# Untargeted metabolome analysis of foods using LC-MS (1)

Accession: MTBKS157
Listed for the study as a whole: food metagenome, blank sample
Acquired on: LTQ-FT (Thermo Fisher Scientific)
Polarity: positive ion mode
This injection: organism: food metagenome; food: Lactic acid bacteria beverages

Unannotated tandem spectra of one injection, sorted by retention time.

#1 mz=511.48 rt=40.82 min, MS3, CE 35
188.0666	33
205.0465	100
206.1697	15
415.1820	88
416.2359	29
462.8990	4
478.0314	20
483.7486	8
484.5092	12
487.0462	6
493.1207	54
497.3657	6
501.9168	66
502.9382	24

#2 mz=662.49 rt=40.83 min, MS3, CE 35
228.0812	6
236.5600	11
341.3743	9
497.5128	32
498.4507	28
515.4270	85
516.8167	7
548.5287	8
611.6374	10
627.6741	15
628.4595	8
644.5065	26
645.5435	100
646.6827	15

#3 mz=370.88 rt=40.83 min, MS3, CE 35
227.9952	4
244.0214	6
253.2179	2
296.6889	1
314.4362	2
332.5247	3
339.3593	8
345.0538	23
348.2259	10
353.4699	30
356.8437	6
362.2236	100
362.9345	5
363.9232	2

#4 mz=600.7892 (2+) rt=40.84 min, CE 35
205.0329	8
415.2614	25
492.7651	6
510.8024	66
519.7879	100
520.4443	7
582.8449	6
624.3011	12
768.3152	6
786.4396	35
816.4920	8
834.3894	25
978.5156	8
996.4587	40

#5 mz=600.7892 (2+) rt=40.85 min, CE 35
205.0406	7
415.2699	16
492.8727	9
510.9450	60
519.9532	100
624.4249	6
768.3777	6
786.2966	19
787.3539	5
816.4233	7
834.4412	15
978.4197	5
996.4776	15
997.4562	8

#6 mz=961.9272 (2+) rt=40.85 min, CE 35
622.3514	19
832.4963	19
862.4424	24
880.4445	50
934.9754	26
943.9177	30
944.6353	25
1043.5591	100
1091.4136	17
1301.5693	27
1837.9440	31
1888.4230	40
1918.5125	37
1923.8033	38

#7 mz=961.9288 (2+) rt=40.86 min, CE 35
832.5326	17
862.5106	27
880.4689	52
911.4627	21
934.9570	31
943.9644	34
1043.5342	57
1840.2775	76
1869.7195	40
1900.6477	43
1906.1849	20
1916.2579	25
1921.4384	59
1922.4467	100

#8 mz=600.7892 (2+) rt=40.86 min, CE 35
205.0382	13
415.3124	32
493.1499	17
511.0379	99
511.8798	17
519.8224	80
520.4910	100
591.8544	13
624.5361	9
786.4265	44
787.4222	17
835.6188	10
996.4870	35
997.5994	15

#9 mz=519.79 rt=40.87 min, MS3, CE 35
188.1201	24
205.0859	45
392.3370	5
415.3217	100
475.1220	4
477.9505	2
483.5633	2
488.0317	8
492.8343	11
496.8938	3
501.9059	73
502.5252	5
510.9564	83
512.0703	3

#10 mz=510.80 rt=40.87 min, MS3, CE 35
188.1005	45
205.1573	58
318.2973	11
390.8506	6
408.8848	15
415.2806	100
462.2822	5
475.0294	5
477.8602	11
478.8901	7
483.8006	56
492.7845	70
501.8852	87
502.4883	12

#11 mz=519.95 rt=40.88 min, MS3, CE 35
164.0918	4
188.0385	42
205.1121	59
206.0166	8
404.1578	5
415.3354	100
416.2217	5
418.0614	13
478.0832	18
493.1913	7
501.8588	51
510.8763	72
511.8148	6
512.5742	3

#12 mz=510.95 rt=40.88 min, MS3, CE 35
146.1201	16
188.0445	32
205.0835	85
205.9569	12
316.0062	14
415.2575	71
416.2451	43
445.2415	12
468.8171	17
478.0983	22
488.1727	14
492.8651	100
496.7993	9
501.8199	82

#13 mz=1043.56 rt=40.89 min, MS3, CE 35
396.9142	5
479.3273	5
534.9017	5
604.4329	7
622.3227	6
648.6255	6
668.0162	10
792.2126	8
809.3722	10
832.5007	100
878.5641	9
879.4498	13
1025.4209	29
1026.5615	21

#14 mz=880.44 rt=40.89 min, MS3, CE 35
534.1081	3
598.4964	1
695.5699	2
713.7460	7
730.6686	4
731.5285	5
767.4897	3
796.4951	6
798.4250	4
808.2567	3
814.3943	1
826.3890	100
844.3947	58
862.3370	80

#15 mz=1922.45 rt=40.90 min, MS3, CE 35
1819.8350	18
1829.9033	100
1847.1995	47
1851.6262	100
1865.7373	59
1870.8152	70
1881.5898	52
1886.0308	39
1888.6675	17
1902.4521	20
1907.4778	37
1908.6121	19
1915.1926	15
1917.2644	78

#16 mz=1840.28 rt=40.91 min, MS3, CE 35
523.7822	5
1581.2142	3
1688.9755	5
1718.1244	11
1739.0768	2
1778.1735	9
1785.1272	3
1799.8326	3
1812.2751	4
1815.0411	6
1831.4520	14
1833.7645	72
1834.5281	100
1836.1912	8

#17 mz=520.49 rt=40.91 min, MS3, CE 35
188.2058	7
189.0458	3
205.0444	22
206.1376	3
409.1548	7
415.2578	45
416.3003	6
493.1927	15
494.3694	3
501.9169	18
502.8863	7
510.9654	100
512.0645	5
513.2236	3

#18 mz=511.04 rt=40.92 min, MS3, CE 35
188.2212	16
205.1048	80
206.0702	23
291.2732	11
415.3488	85
416.2128	19
426.7394	20
436.1165	10
475.4406	27
477.8509	9
484.2136	23
492.9714	100
494.0943	12
501.8466	32

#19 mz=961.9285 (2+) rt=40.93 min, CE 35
862.3416	17
879.4308	21
880.4896	34
920.0829	34
935.0447	34
944.0413	47
947.8025	25
1043.3716	100
1301.5115	16
1829.2946	56
1868.4987	21
1887.4626	41
1920.8948	26
1922.3090	27

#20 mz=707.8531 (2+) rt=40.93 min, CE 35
499.8450	10
514.8602	10
532.8501	9
541.8225	18
584.7985	25
599.9517	26
604.9343	7
608.9883	6
613.8852	100
617.9835	43
622.8379	75
626.9297	26
689.9123	26
1000.4453	13

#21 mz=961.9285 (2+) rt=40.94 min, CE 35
832.4538	29
862.2715	29
880.3979	75
926.3041	22
935.0316	41
944.0686	38
944.7801	22
1043.4653	100
1091.4611	27
1301.5702	32
1869.0929	57
1879.1482	26
1900.0315	71
1915.7057	22

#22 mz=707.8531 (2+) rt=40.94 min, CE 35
515.0972	13
532.9376	9
541.7668	7
584.9440	33
599.8443	14
600.4650	11
614.1229	100
618.0649	54
623.0898	78
626.8636	24
627.4822	6
690.0818	39
1000.5388	9
1001.5925	6

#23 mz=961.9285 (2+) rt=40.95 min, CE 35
622.1880	28
832.4374	21
862.3403	30
863.4360	24
880.3380	80
881.3375	58
888.8928	28
926.6518	28
935.6543	60
944.6990	83
1043.4712	100
1044.5361	100
1092.4518	24
1302.6552	21

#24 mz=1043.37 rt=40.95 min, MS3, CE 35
462.2267	13
483.4285	14
598.4131	9
605.4504	9
660.4858	9
717.4547	16
814.4861	9
832.4586	100
842.8422	9
879.2345	16
922.3744	9
1008.8423	10
1025.7241	28
1026.6738	48

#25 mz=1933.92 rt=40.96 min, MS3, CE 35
1808.3452	10
1810.1233	10
1813.7915	22
1866.0271	27
1879.3591	8
1891.8188	17
1901.4639	15
1906.2185	25
1910.8625	69
1913.0835	39
1914.5801	10
1919.9263	100
1920.5295	16
1923.8035	9

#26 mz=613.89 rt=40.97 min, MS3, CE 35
216.9568	5
245.1886	17
377.7403	9
392.8245	6
429.1547	3
491.8769	6
499.8331	100
514.8463	76
523.8190	36
532.8952	63
534.0170	3
552.3563	2
570.3787	4
596.0013	4

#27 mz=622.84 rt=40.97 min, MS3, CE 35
245.1824	7
348.1144	5
401.9559	4
467.3140	5
499.8397	51
500.9221	8
514.9008	100
523.6661	8
528.7386	4
532.9219	46
541.8434	35
595.8386	11
604.8830	25
613.9385	38

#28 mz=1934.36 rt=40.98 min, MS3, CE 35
1799.1968	25
1856.7366	34
1859.7976	22
1873.4736	23
1876.1782	34
1887.0745	38
1895.5256	88
1897.7439	84
1901.3013	46
1906.7561	56
1922.4856	34
1924.5940	39
1927.2449	100
1929.9304	76

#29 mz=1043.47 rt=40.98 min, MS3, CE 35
405.3270	10
677.5775	10
678.5439	4
792.3497	7
814.3564	5
832.5001	100
878.6354	6
896.6283	5
910.2178	5
990.5955	5
1007.4758	5
1008.6204	6
1025.2368	4
1026.2771	22

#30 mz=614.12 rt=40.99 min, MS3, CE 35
245.0120	27
246.2691	3
288.5592	3
491.9471	23
495.7490	8
500.0228	65
506.0353	10
514.9606	100
515.8076	3
516.7374	7
533.0054	29
582.1572	5
596.5402	4
605.1744	19
